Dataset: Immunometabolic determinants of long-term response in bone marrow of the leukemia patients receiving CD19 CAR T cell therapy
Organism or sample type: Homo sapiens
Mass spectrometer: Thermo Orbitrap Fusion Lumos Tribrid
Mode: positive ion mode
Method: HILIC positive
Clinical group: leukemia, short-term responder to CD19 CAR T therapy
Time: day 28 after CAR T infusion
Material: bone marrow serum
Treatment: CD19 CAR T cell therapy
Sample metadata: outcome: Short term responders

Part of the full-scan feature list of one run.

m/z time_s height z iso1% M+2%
178.2905 398 1.8e5 - - -
188.1393 398 1.6e5 - - -
84.0807 399 1.9e6 - - -
177.1347 399 3.9e5 - - -
85.0284 399 3.1e5 - - -
118.0770 400 3.9e5 - - -
112.0617 400 3.3e5 - - -
240.1207 400 2.6e5 - - -
220.1808 400 2.5e5 - - -
240.1092 400 2.3e5 - - -
184.0903 400 1.6e6 1 9 -
169.0667 400 2.6e5 - - -
263.1391 401 3.6e5 - - -
162.1237 401 2.9e5 - - -
199.1012 401 2.4e5 - - -
301.1695 401 1.7e5 - - -
235.1654 401 1.8e6 1 14 -
156.0421 401 1.1e6 - - -
126.1025 401 4.2e5 - - -
253.1184 401 3.1e5 - - -
287.0457 401 2.1e5 - - -
109.0760 401 1.6e5 - - -
233.1861 402 4.3e5 - - -
102.0549 402 2.1e5 - - -
125.1072 403 7.9e5 - - -
217.1047 403 3.8e5 - - -
381.3152 403 2.4e5 - - -
275.1100 403 1.9e5 - - -
260.1493 404 1.1e6 1 13 -
131.1179 404 9.6e5 - - -
102.0913 404 3.0e5 - - -
646.4158 404 2.7e5 1 41 -
399.3257 404 2.1e5 - - -
265.1118 404 2.1e5 - - -
651.3716 404 1.9e5 1 52 -
330.0714 404 1.8e5 - - -
381.1056 405 6.2e5 1 16 -
240.1020 405 4.4e5 1 23 -
226.1551 405 3.2e5 - - -
104.9923 405 3.0e5 - - -
308.0895 405 2.4e5 1 24 -
397.0797 405 2.1e5 - - -
403.0876 405 1.7e5 - - -
118.1226 406 7.0e5 - - -
245.0370 406 4.2e5 - - -
98.0712 406 4.1e5 - - -
108.0478 406 1.7e5 - - -
179.0048 406 1.7e5 - - -
203.0526 406 1.9e6 1 9 -
148.0968 406 8.5e5 1 8 -
89.0346 407 1.9e6 - - -
223.1078 407 1.6e6 1 12 -
130.0863 407 1.2e6 - - -
176.0658 407 8.2e5 - - -
231.0840 407 6.8e5 - - -
218.0925 407 5.8e5 1 12 -
278.1387 407 5.1e5 - - -
145.0760 407 4.8e5 - - -
80.0494 407 4.2e5 - - -
210.9931 407 3.7e5 - - -
203.0815 407 3.4e5 - - -
359.1244 407 3.2e5 - - -
294.1338 407 3.1e5 1 19 -
157.9746 407 2.8e5 - - -
152.0706 407 2.3e5 - - -
226.1803 407 2.2e5 - - -
219.0266 407 2.1e5 - - -
228.1959 407 2.0e5 - - -
180.9784 407 2.0e5 - - -
308.2797 407 1.8e5 - - -
432.2381 407 1.7e5 - - -
194.1175 407 1.6e5 - - -
302.9958 407 1.6e5 - - -
140.0019 407 1.5e6 - - -
199.0012 407 1.2e6 1 7 -
122.0811 407 5.9e5 - - -
252.0197 407 5.5e5 1 9 -
112.0618 407 4.9e5 - - -
399.2506 407 4.8e5 - - -
111.0165 407 4.0e5 - - -
301.0613 407 3.0e5 - - -
80.9478 407 2.8e5 - - -
75.0553 407 2.6e5 - - -
158.0124 407 2.1e5 - - -
430.1614 407 1.9e5 - - -
270.1557 407 1.9e5 - - -
230.0700 407 1.8e5 - - -
79.0416 407 1.6e5 - - -
88.0757 408 5.3e5 - - -
81.0447 408 4.1e5 - - -
200.0230 408 3.0e5 - - -
162.9070 408 2.9e5 - - -
163.0536 408 2.9e5 - - -
248.0427 408 2.4e5 - - -
145.1084 408 1.9e5 - - -
96.0807 408 1.8e5 - - -
89.0345 408 1.8e6 - - -
181.0285 408 9.3e5 1 9 -
98.0964 408 8.2e5 1 7 -
91.0502 408 2.7e5 - - -
72.0807 408 2.3e5 - - -
130.0975 409 2.0e6 - - -
124.0869 409 5.2e5 - - -
200.9966 409 4.6e5 - - -
139.9879 409 2.5e5 - - -
99.0553 409 1.7e5 - - -
125.1073 410 8.4e5 - - -
112.0869 410 3.1e5 - - -
237.0871 410 2.8e5 - - -
96.9217 410 2.2e5 - - -
100.0869 410 2.1e5 - - -
225.2075 410 1.9e5 - - -
70.0651 410 1.7e5 - - -
192.0398 410 3.8e5 - - -
94.9296 411 1.1e6 - - -
233.0788 411 1.0e6 - - -
294.9296 411 7.6e5 - - -
305.9909 411 7.3e5 - - -
182.8883 411 5.7e5 - - -
280.8654 411 5.7e5 - - -
182.0578 411 5.0e5 - - -
184.8858 411 3.8e5 - - -
152.0473 411 3.6e5 - - -
243.0016 411 3.6e5 - - -
300.9465 411 3.2e5 - - -
210.0118 411 2.8e5 - - -
277.1048 411 2.8e5 - - -
373.2349 411 2.6e5 - - -
241.9980 411 2.6e5 - - -
437.2064 411 2.3e5 - - -
343.2242 411 2.2e5 - - -
276.9847 411 2.0e5 - - -
310.8475 411 1.4e6 - - -
114.8929 411 1.0e6 - - -
136.9327 411 6.5e5 - - -
403.9677 411 5.7e5 - - -
312.8453 411 3.7e5 - - -
408.8245 411 3.7e5 - - -
506.8013 411 3.7e5 - - -
219.9469 411 2.9e5 - - -
372.8293 412 6.7e5 - - -
273.1364 412 5.5e5 - - -
504.8035 412 5.0e5 - - -
136.9500 412 3.7e5 - - -
374.8271 412 3.0e5 - - -
602.7805 412 2.4e5 - - -
96.9256 412 1.7e5 - - -
116.8909 412 1.7e5 - - -
308.8499 413 2.0e6 - - -
178.2887 413 1.3e6 - - -
630.8219 413 1.2e6 - - -
362.9047 413 1.1e6 - - -
318.8785 413 8.9e5 - - -
728.7986 413 5.0e5 - - -
334.8686 413 4.7e5 - - -
264.9278 413 4.5e5 - - -
168.9488 413 4.3e5 - - -
202.0482 413 3.5e5 - - -
320.8772 413 2.6e5 - - -
237.8915 413 2.4e5 - - -
164.9351 413 2.4e5 - - -
248.9328 413 2.3e5 - - -
83.7224 413 2.0e5 - - -
77.9264 413 1.7e5 - - -
330.7884 413 1.7e5 - - -
140.9363 414 1.2e6 - - -
83.2228 414 5.0e5 - - -
83.2244 414 3.9e5 - - -
220.9017 414 3.7e5 - - -
460.8816 414 3.0e5 - - -
364.9028 414 3.0e5 - - -
122.9246 414 2.7e5 - - -
79.9897 414 5.0e5 - - -
486.8376 414 1.9e5 - - -
514.8725 415 5.1e5 - - -
610.8511 415 4.4e5 - - -
406.8268 415 3.8e5 - - -
210.8727 415 2.9e5 - - -
292.8817 415 2.6e5 - - -
190.9119 415 2.6e5 - - -
612.8496 415 2.3e5 - - -
288.8891 415 1.6e5 - - -
512.8739 415 1.1e6 - - -
178.8735 415 9.1e5 - - -
290.8839 415 8.3e5 - - -
416.8956 415 7.7e5 - - -
470.8061 415 3.2e5 - - -
192.9065 415 2.7e5 - - -
164.9463 415 2.3e5 - - -
392.9064 416 5.9e5 - - -
233.9932 416 4.2e5 - - -
232.8110 416 3.9e5 - - -
424.2824 416 3.5e5 - - -
193.9617 416 1.7e5 - - -
410.8792 416 1.6e5 - - -
106.0862 417 1.0e6 - - -
312.9022 417 4.2e5 - - -
316.0945 417 3.8e5 - - -
332.0896 417 3.0e5 - - -
186.1125 417 2.8e5 - - -
343.2243 417 2.2e5 - - -
398.9232 417 2.1e5 - - -
132.0210 417 1.7e5 - - -
300.9465 417 4.2e5 - - -
237.9878 417 2.0e5 - - -
292.8760 417 1.9e5 - - -
274.9098 417 1.8e5 - - -
160.0369 418 4.0e5 - - -
329.2090 418 3.5e5 - - -
202.9693 418 2.7e5 - - -
323.9471 418 2.5e5 - - -
120.9662 418 2.5e5 - - -
104.1069 418 4.2e5 - - -
189.0524 418 3.6e5 - - -
307.9733 418 1.6e5 - - -
225.9702 419 1.3e6 1 6 14
124.0869 419 4.6e5 - - -
100.0869 419 2.3e5 - - -
102.0372 419 9.8e5 - - -
209.9961 419 5.6e5 - - -
133.0318 420 1.2e6 1 4 4
104.0528 420 2.9e5 - - -
139.9146 420 1.9e5 - - -
194.0223 420 1.6e5 - - -
89.0345 421 4.7e5 - - -
194.8548 421 3.2e5 - - -
146.0812 421 2.2e5 - - -
84.0806 421 2.1e5 - - -
74.0964 422 1.3e6 - - -
150.0774 422 1.0e6 - - -
102.0913 422 5.4e5 - - -
86.0963 422 5.4e5 - - -
112.0617 422 1.7e5 - - -
195.0531 422 1.2e6 1 9 7
83.0603 422 8.9e5 - - -
179.0792 422 8.2e5 1 8 -
286.1286 422 6.4e5 1 15 -
88.0756 422 4.1e5 - - -
99.0552 422 3.5e5 - - -
130.1589 422 2.9e5 - - -
198.0696 422 2.7e5 - - -
265.1769 422 2.4e5 - - -
125.0821 422 1.8e5 - - -
158.0672 422 1.7e5 - - -
258.1701 422 1.6e5 - - -
262.1650 423 9.7e5 1 15 -
160.9013 423 5.6e5 - - -
144.9820 423 2.6e5 - - -
149.0959 423 2.4e5 - - -
181.0283 424 8.5e5 - - -
124.0869 424 6.1e5 - - -
532.2507 424 5.4e5 1 38 -
278.1385 424 3.5e5 - - -
91.0502 424 2.6e5 - - -
74.0962 424 1.4e6 1 5 -
140.0017 424 1.3e6 - - -
217.1044 424 6.3e5 - - -
132.1017 424 5.1e5 - - -
118.1226 424 5.0e5 - - -
247.1664 424 4.8e5 1 13 -
399.2502 424 4.0e5 - - -
97.0759 424 3.2e5 - - -
202.2166 424 2.0e5 - - -
265.1625 425 1.4e6 1 10 -
125.1073 425 9.7e5 - - -
83.0602 425 9.4e5 - - -
230.1247 425 3.2e5 - - -
139.1228 425 3.0e5 - - -
144.9272 425 2.4e5 - - -
180.9783 425 2.2e5 - - -
187.1440 425 2.0e5 - - -
291.2529 425 1.9e5 - - -
85.0282 425 1.4e6 - - -
199.0011 425 1.4e6 - - -
116.0817 425 1.2e6 - - -
99.0551 425 8.6e5 - - -
124.0866 425 6.5e5 - - -
104.9922 425 5.3e5 - - -
151.0964 425 4.8e5 - - -
200.0229 425 3.9e5 - - -
157.9744 425 3.7e5 - - -
158.1538 425 1.8e5 - - -
118.0859 426 1.6e6 - - -
200.9966 426 5.7e5 - - -
205.9820 426 3.3e5 - - -
279.0931 426 3.0e5 - - -
245.1492 426 2.2e5 - - -
377.1660 426 2.1e5 - - -
221.9563 426 1.7e5 - - -
327.0680 427 4.5e5 - - -
365.0235 427 2.7e5 - - -
305.0863 427 2.7e5 - - -
120.0806 427 1.6e5 - - -
242.0784 427 2.0e6 1 12 -
144.1015 427 9.4e5 1 10 -
167.0310 427 5.8e5 - - -
160.0964 427 5.8e5 - - -
183.0051 427 2.8e5 - - -
202.1801 427 1.8e5 - - -
349.0498 427 1.8e5 - - -
205.1201 428 1.1e6 - - -
145.0492 428 4.0e5 - - -
178.2887 428 2.5e5 - - -
104.0702 428 9.2e5 - - -
139.9877 428 3.0e5 - - -
158.0123 428 2.1e5 - - -
99.0551 429 5.2e5 - - -
221.0417 429 4.0e5 - - -
159.9699 429 1.8e5 - - -
175.0011 429 1.6e5 - - -
122.0808 429 8.8e5 - - -
96.0442 429 3.3e5 - - -
228.0863 430 5.4e5 - - -
106.0862 430 1.8e6 - - -
74.0963 430 1.2e6 - - -
124.0867 430 5.9e5 - - -
225.2072 430 5.6e5 - - -
96.9216 430 3.9e5 - - -
210.9927 430 2.1e5 - - -
168.1129 430 2.1e5 - - -
236.1837 431 1.5e6 - - -
195.1225 431 1.4e6 - - -
125.1071 431 1.0e6 - - -
83.0603 431 9.0e5 - - -
241.1545 431 5.9e5 - - -
537.8781 431 4.0e5 1 20 -
114.0660 431 3.9e5 - - -
554.9045 431 3.6e5 1 18 -
194.1173 431 3.1e5 - - -
173.0783 431 2.3e5 - - -
156.1130 431 2.1e5 - - -
220.1080 431 1.7e5 - - -
220.1332 431 1.6e5 - - -
188.1280 432 1.3e6 1 10 -
122.0811 432 1.1e6 1 4 -
174.1236 432 5.7e5 1 8 -
91.0501 432 4.7e5 - - -
215.1387 432 2.0e5 - - -
190.0085 432 5.6e5 - - -
162.9067 432 3.5e5 - - -
252.0194 432 3.4e5 - - -
86.0599 432 3.0e5 - - -
112.0868 433 1.1e6 1 7 -
95.0603 433 6.2e5 - - -
148.0968 433 1.7e6 1 7 -
125.1302 433 8.7e5 - - -
186.1124 433 3.9e5 - - -
130.0861 433 3.4e5 - - -
74.0236 433 2.6e5 - - -
294.1335 433 1.8e5 - - -
242.0773 434 5.7e5 - - -
295.0956 434 2.1e5 - - -
218.0923 434 1.9e5 - - -
307.1852 434 1.9e5 - - -
279.0385 435 5.1e5 1 12 -
80.9477 435 4.7e5 - - -
162.0760 435 3.0e5 - - -
306.2000 435 2.6e5 - - -
180.0866 435 2.4e5 - - -
363.0895 435 2.1e5 - - -
81.1279 435 2.0e5 - - -
125.1303 435 1.8e6 - - -
79.1247 435 9.8e5 - - -
196.0231 435 5.7e5 - - -
127.1334 435 3.6e5 - - -
83.0682 435 3.0e5 - - -
329.1673 435 2.7e5 - - -
123.0553 435 2.6e5 - - -
181.0525 435 2.2e5 - - -
244.0725 435 2.0e5 - - -
82.9448 435 2.0e5 - - -
198.0972 435 1.9e5 - - -
266.1384 435 1.7e5 - - -
128.9534 436 7.8e5 - - -
255.0975 436 3.7e5 - - -
182.0813 436 7.7e5 - - -
133.9824 436 2.7e5 - - -
140.0682 436 2.3e5 - - -
186.0743 436 2.1e5 - - -
226.0453 437 1.5e6 - - -
226.9881 437 5.3e5 - - -
307.1460 437 1.8e6 - - -
490.0622 437 1.6e6 - - -
333.1004 437 1.4e6 - - -
284.9724 437 1.1e6 - - -
292.9601 437 7.5e5 - - -
390.0513 437 7.0e5 - - -
70.0651 437 5.0e5 - - -
141.9988 438 6.8e5 - - -
448.0407 438 6.0e5 - - -
178.2862 438 1.9e6 - - -
268.9668 438 1.8e6 - - -
734.0550 438 1.1e6 - - -
366.0371 438 9.5e5 - - -
104.9990 438 9.0e5 - - -
244.9540 439 1.8e6 - - -
257.1627 439 1.4e6 - - -
351.0220 440 1.4e6 - - -
433.0328 440 1.2e6 - - -
463.0148 440 9.5e5 - - -
